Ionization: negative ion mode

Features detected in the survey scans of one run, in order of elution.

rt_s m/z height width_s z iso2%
101 661.081 4.1e1 5 - -
101 1529.004 3.5e1 4 - -
101 1527.017 3.4e1 6 - -
101 1490.096 2.8e1 5 - -
101 1156.020 2.2e1 7 - -
101 1530.051 2.0e1 7 - -
101 778.985 1.7e1 5 - -
101 1229.020 1.5e1 5 - -
101 345.818 1.3e1 3 - -
102 428.964 5.7e1 5 - -
102 195.979 5.1e1 9 - -
102 869.943 3.9e1 11 - -
102 1098.084 3.3e1 5 - -
102 852.934 3.0e1 7 - -
102 475.946 2.8e1 4 - -
102 811.967 1.8e1 5 - -
102 227.026 6.1e1 13 - -
102 661.062 3.3e1 6 - -
102 477.951 1.8e1 4 - -
103 970.160 1.4e1 3 - -
103 809.945 1.3e1 3 - -
103 128.935 1.2e1 3 - -
103 118.015 9.1e0 4 - -
104 210.908 1.3e1 3 - -
104 566.058 1.1e1 6 - -
104 512.000 4.5e1 8 - -
104 359.493 3.4e1 4 - -
104 360.703 3.0e1 5 - -
104 529.965 2.3e1 3 - -
104 362.253 1.5e1 3 - -
105 428.957 4.6e1 4 - -
105 970.186 2.5e1 3 - -
105 496.022 2.0e1 4 - -
105 115.010 1.3e1 5 - -
105 410.952 3.5e1 13 - -
105 266.895 3.3e1 8 - -
105 913.273 3.3e1 3 - -
105 101.029 9.1e0 3 - -
106 454.956 1.5e1 4 - -
106 490.902 7.0e0 5 - -
106 1168.297 6.1e0 7 - -
106 152.900 2.7e1 5 - -
106 1036.268 8.1e0 4 - -
108 1036.250 1.2e1 7 - -
108 565.048 3.2e1 8 - -
108 1045.298 2.5e1 4 - -
108 103.926 8.2e0 3 - -
109 128.038 3.9e1 5 - -
109 188.063 2.4e1 5 - -
109 588.194 1.1e1 4 - -
109 387.979 8.1e0 4 - -
109 1045.324 3.2e1 5 - -
110 587.182 2.1e1 4 - -
110 422.036 1.5e1 4 - -
110 170.045 7.8e0 4 - -
110 388.999 7.1e0 4 - -
110 103.922 1.3e1 3 - -
110 130.053 7.1e0 4 - -
111 111.017 1.0e1 2 - -
111 689.155 7.1e0 4 - -
111 1241.402 1.7e1 5 - -
112 468.095 2.8e1 2 - -
112 308.034 1.9e1 4 - -
112 935.302 1.9e1 5 - -
112 1177.404 1.1e1 3 - -
112 1243.410 6.1e0 4 - -
112 352.015 3.8e1 5 - -
112 134.994 8.1e0 5 - -
113 309.125 3.4e1 4 - -
113 427.146 1.9e1 3 - -
113 863.182 1.7e1 6 - -
113 306.081 5.0e1 7 - -
113 649.097 4.8e1 6 - -
113 862.147 1.6e1 3 - -
113 116.933 1.3e1 7 - -
113 162.896 1.0e1 4 - -
114 344.046 4.6e1 4 - -
114 719.238 3.7e1 4 - -
114 150.044 1.8e1 3 - -
114 791.246 4.7e1 3 1 -
114 117.021 2.3e1 2 - -
114 862.184 2.2e1 3 - -
114 667.053 2.2e1 4 - -
114 172.956 2.0e1 3 - -
114 720.229 1.6e1 4 - -
114 183.018 1.4e1 9 - -
114 702.016 7.3e0 4 - -
115 927.283 2.9e1 3 - -
115 907.230 2.3e1 5 - -
115 678.201 1.2e1 4 - -
115 326.118 6.9e1 3 - -
115 811.253 1.1e1 5 - -
115 762.024 1.0e1 4 - -
116 116.929 1.7e1 6 - -
116 540.056 1.6e1 4 - -
116 149.050 7.1e0 6 - -
116 115.927 7.1e0 4 - -
116 159.899 7.1e0 12 - -
117 137.012 4.4e1 21 - -
117 1241.418 3.5e1 4 - -
117 340.108 1.8e1 4 - -
118 456.957 1.1e1 4 - -
118 152.899 9.5e0 6 - -
118 260.031 1.9e1 5 - -
118 1007.816 1.8e1 4 - -
118 102.950 1.1e1 8 - -
118 855.274 9.1e0 3 - -
118 971.330 7.8e0 4 - -
119 161.049 2.8e1 2 - -
119 1098.314 6.4e0 4 - -
119 816.156 1.4e1 4 - -
119 521.092 8.1e0 6 - -
120 152.907 1.2e1 4 - -
120 422.014 1.0e1 4 - -
120 151.901 6.7e0 5 - -
120 343.111 2.1e1 4 - -
120 700.102 1.2e1 4 - -
121 852.262 1.1e1 5 - -
121 677.215 1.0e1 5 - -
121 1007.290 3.9e1 4 1 -
121 520.075 3.6e1 3 - -
121 625.192 7.1e0 3 - -
121 1386.417 6.1e0 4 - -
122 1160.354 3.2e1 4 1 -
122 1313.902 2.8e1 5 - -
122 103.925 1.2e1 2 - -
123 130.088 3.0e1 3 - -
123 1313.421 1.7e1 3 - -
123 114.056 1.3e1 3 - -
123 779.244 9.1e0 3 - -
123 282.090 3.2e1 3 - -
123 1548.475 1.0e1 3 - -
124 422.039 1.3e1 4 - -
124 1111.353 1.2e1 8 - -
124 101.947 6.1e0 5 - -
124 1192.387 6.1e0 4 - -
125 116.930 1.4e1 7 - -
125 1853.607 1.3e1 3 - -
125 361.035 6.1e0 3 - -
125 699.126 5.1e0 4 - -
125 1620.028 2.2e1 5 - -
125 565.046 1.6e1 3 - -
125 1008.313 1.0e1 4 - -
125 1468.000 9.1e0 4 - -
126 646.206 3.7e1 4 - -
126 1232.380 1.7e1 8 - -
126 152.903 1.2e1 4 - -
126 1926.614 8.1e0 3 - -
126 159.895 6.5e0 4 - -
127 1314.418 9.1e0 5 - -
127 178.974 7.1e0 4 - -
127 1926.070 1.0e1 4 - -
128 102.953 1.7e1 6 - -
128 1539.024 1.1e1 5 - -
128 1324.441 6.1e0 3 - -
129 1692.512 1.1e1 7 - -
130 777.225 2.1e1 4 - -
130 208.066 2.4e1 2 - -
130 102.950 1.1e1 3 - -
131 341.111 5.2e1 4 - -
131 306.078 1.2e1 4 - -
132 113.028 1.4e1 5 - -
133 521.190 3.5e1 3 - -
133 677.217 1.4e1 3 - -
134 190.938 7.1e0 4 - -
134 359.044 2.2e1 3 - -
134 664.069 6.1e0 5 - -
135 629.171 3.1e1 2 - -
135 309.125 1.6e1 2 - -
135 317.041 1.0e1 3 - -
135 408.035 3.4e1 4 - -
135 116.933 1.8e1 4 - -
135 450.004 7.1e0 4 - -
136 414.008 2.5e1 5 - -
136 459.968 6.1e0 6 - -
138 490.074 3.6e1 5 - -
138 643.121 3.1e1 4 - -
138 1255.416 1.1e1 4 - -
138 1627.014 9.1e0 5 - -
138 206.974 8.1e0 4 - -
138 132.872 6.1e0 5 - -
138 470.966 7.0e1 4 1 -
138 325.115 5.5e1 2 - -
138 309.118 3.6e1 3 - -
138 1561.491 8.1e0 5 - -
139 161.048 2.0e1 4 - -
139 152.899 2.0e1 4 - -
139 162.897 7.1e0 5 - -
140 147.069 2.7e1 3 - -
140 134.994 8.1e0 5 - -
140 612.171 9.1e0 3 - -
141 178.991 7.1e0 6 - -
141 174.877 6.1e0 3 - -
142 284.131 2.3e1 4 - -
143 611.147 2.7e1 5 - -
144 504.036 1.8e1 3 - -
144 474.098 5.1e0 6 - -
145 367.078 4.9e1 3 - -
145 323.990 2.9e1 4 - -
145 368.985 2.8e1 4 - -
145 276.969 1.7e1 4 - -
146 179.043 7.0e1 4 - -
146 147.047 2.7e1 2 - -
146 142.947 1.3e1 3 - -
146 191.039 3.2e1 3 - -
147 101.028 3.4e1 3 - -
147 581.054 9.1e0 4 - -
148 430.966 8.1e0 3 - -
148 161.049 4.9e1 3 - -
148 356.997 4.0e1 3 - -
148 388.017 2.4e1 4 - -
148 116.931 2.2e1 5 - -
148 146.936 7.2e0 5 - -
149 173.873 8.1e0 5 - -
150 137.012 5.1e1 44 - -
150 134.996 8.7e0 2 - -
150 467.129 2.7e1 2 - -
151 183.015 1.6e1 9 - -
151 190.934 7.1e0 5 - -
152 102.951 1.8e1 3 - -
152 103.922 9.1e0 5 - -
153 491.990 6.1e0 5 - -
154 508.095 1.3e1 3 - -
154 863.992 4.5e1 4 - -
154 477.967 1.7e1 6 - -
155 503.997 3.5e1 3 - -
155 195.039 3.1e1 3 - -
155 703.928 2.6e1 4 - -
155 872.993 1.9e1 2 - -
155 936.928 1.9e1 3 - -
155 554.932 1.3e1 5 - -
155 856.014 1.2e1 3 - -
155 164.025 6.5e1 4 - -
155 858.132 6.1e1 3 - -
155 274.995 5.9e1 3 - -
155 556.913 4.8e1 5 - -
155 966.959 2.9e1 3 - -
155 410.923 2.6e1 3 - -
155 502.952 2.5e1 6 - -
155 209.994 1.6e1 3 - -
155 196.891 1.5e1 4 - -
155 886.094 1.2e1 3 - -
155 184.873 9.1e0 4 - -
155 145.054 7.2e0 4 - -
156 210.902 1.9e1 3 - -
156 531.922 1.4e1 6 - -
156 458.950 5.8e1 2 - -
156 500.965 2.9e1 2 - -
156 461.953 2.2e1 4 - -
156 450.001 8.1e0 3 - -
159 156.072 2.0e1 2 - -
159 161.048 1.1e1 3 - -
159 359.032 9.4e0 6 - -
159 655.125 5.2e1 4 - -
159 466.970 3.4e1 3 - -
159 368.994 3.1e1 6 - -
159 114.059 2.2e1 4 - -
159 417.000 1.8e1 4 - -
159 183.016 1.6e1 4 - -
160 152.016 5.3e1 3 - -
160 686.082 4.6e1 2 - -
160 153.022 6.2e1 3 - -
160 439.945 4.3e1 3 - -
160 109.032 1.8e1 3 - -
160 513.909 1.0e1 3 - -
160 225.093 9.1e0 2 - -
161 207.096 1.4e1 3 - -
161 183.022 1.3e1 11 - -
161 175.061 7.9e0 4 - -
163 152.904 6.1e0 5 - -
163 146.944 9.9e0 3 - -
164 206.981 1.3e1 5 - -
164 338.088 1.2e1 5 - -
165 423.045 1.5e1 5 - -
165 118.999 6.1e0 5 - -
166 160.034 5.8e0 6 - -
166 103.928 8.1e0 5 - -
167 722.231 2.5e1 3 - -
168 514.210 1.6e1 4 - -
168 152.899 1.0e1 3 - -
168 162.900 9.1e0 5 - -
169 512.956 7.1e0 3 - -
171 611.163 1.4e1 5 - -
171 162.991 1.3e1 12 - -
171 182.053 7.8e0 4 - -
172 359.108 4.6e1 4 - -
172 577.010 4.5e1 3 - -
173 315.080 2.9e1 6 - -
173 102.949 1.6e1 6 - -
173 408.037 1.5e1 3 - -
173 407.025 1.4e1 3 - -
174 299.082 2.8e1 3 - -
174 178.982 1.1e1 12 - -
174 162.983 8.1e0 5 - -
174 146.942 7.0e0 5 - -
174 134.994 1.4e1 5 - -
174 160.898 6.1e0 3 - -
176 121.031 8.1e0 9 - -
177 432.113 2.1e1 3 - -
177 533.172 8.1e0 5 - -
177 137.015 5.3e1 4 - -
177 146.938 9.1e0 6 - -
178 103.922 1.5e1 10 - -
178 780.119 1.9e1 3 - -
178 183.021 1.7e1 7 - -
179 472.149 4.7e1 2 - -
180 158.981 2.6e1 4 - -
180 1154.416 1.4e1 4 - -
180 175.985 1.0e1 3 - -
180 117.938 8.8e0 7 - -
181 625.103 3.3e1 2 - -
181 121.035 6.1e0 5 - -
183 137.012 4.5e1 15 - -
183 295.081 9.7e0 3 - -
184 385.115 2.4e1 6 - -
184 145.934 9.0e0 6 - -
184 160.891 7.1e0 2 - -
184 397.174 2.7e1 2 - -
185 565.059 9.1e0 4 - -
186 410.050 6.1e0 7 - -
187 218.865 6.1e0 5 - -
187 103.924 1.3e1 4 - -
187 134.991 1.1e1 6 - -
188 178.984 9.5e0 12 - -
188 390.139 1.9e1 3 - -
189 509.111 3.2e1 5 - -
189 101.027 2.0e1 5 - -
189 206.973 1.3e1 3 - -
190 443.078 1.2e1 4 - -
190 475.026 1.2e1 3 - -
190 377.065 6.6e1 4 - -
191 100.932 7.4e0 5 - -
191 262.861 6.1e0 4 - -
191 161.892 6.1e0 4 - -
191 1473.560 1.7e1 3 - -
192 600.077 1.0e1 4 - -
193 161.085 3.5e1 3 - -
194 498.137 2.1e1 3 - -
194 159.095 1.1e1 3 - -
194 119.054 1.7e1 2 - -
194 206.975 1.5e1 5 - -
195 193.057 4.6e1 4 - -
195 339.098 8.1e0 3 - -
195 158.084 1.2e1 3 - -
196 371.103 5.7e1 5 - -
196 514.163 6.9e1 2 - -
196 385.117 1.6e1 3 - -
197 162.986 1.0e1 3 - -
197 388.083 5.5e1 3 - -
197 486.052 5.1e1 2 - -
198 118.992 7.2e0 4 - -
198 355.106 6.1e0 5 - -
198 102.953 2.1e1 9 - -
198 145.936 8.1e0 3 - -
199 343.076 6.0e1 3 - -
199 917.264 4.3e1 2 - -
199 383.104 2.3e1 4 - -
199 1092.298 5.1e0 5 - -
199 206.978 1.6e1 4 - -
199 838.055 8.1e0 3 - -
200 162.988 1.4e1 3 - -
200 784.158 5.3e1 15 - -
200 654.161 2.1e1 3 - -
200 105.938 5.1e0 3 - -
201 206.983 1.2e1 4 - -
201 134.996 1.0e1 4 - -
201 112.991 8.1e0 6 - -
201 306.078 6.1e0 3 - -
202 165.059 4.1e1 3 - -
202 102.951 2.3e1 3 - -
202 183.019 1.4e1 6 - -
202 223.068 8.1e0 3 - -
204 491.881 5.7e1 3 - -
204 371.105 4.9e1 6 - -
204 358.032 2.5e1 5 - -
204 645.982 1.3e1 4 - -
204 248.851 6.9e1 3 - -
204 390.081 3.2e1 4 - -
204 979.129 3.1e1 2 - -
204 325.098 2.8e1 4 - -
204 196.891 1.1e1 3 - -
205 290.990 6.9e1 4 - -
205 445.042 6.7e1 4 - -
205 951.037 6.2e1 3 - -
205 1024.180 4.6e1 2 - -
205 1400.132 4.2e1 2 - -
205 152.900 3.6e1 5 - -
205 465.066 3.3e1 3 - -
205 1049.014 2.8e1 2 - -
205 911.122 2.4e1 3 - -
205 469.054 2.3e1 3 - -
205 641.076 2.2e1 2 - -
205 115.924 1.8e1 5 - -
205 477.037 6.2e1 3 - -
205 543.982 2.5e1 3 - -
205 462.048 2.1e1 4 - -
205 184.867 7.1e0 5 - -
206 517.991 5.8e1 4 - -
206 447.277 2.9e1 4 - -
206 785.167 2.0e1 5 - -
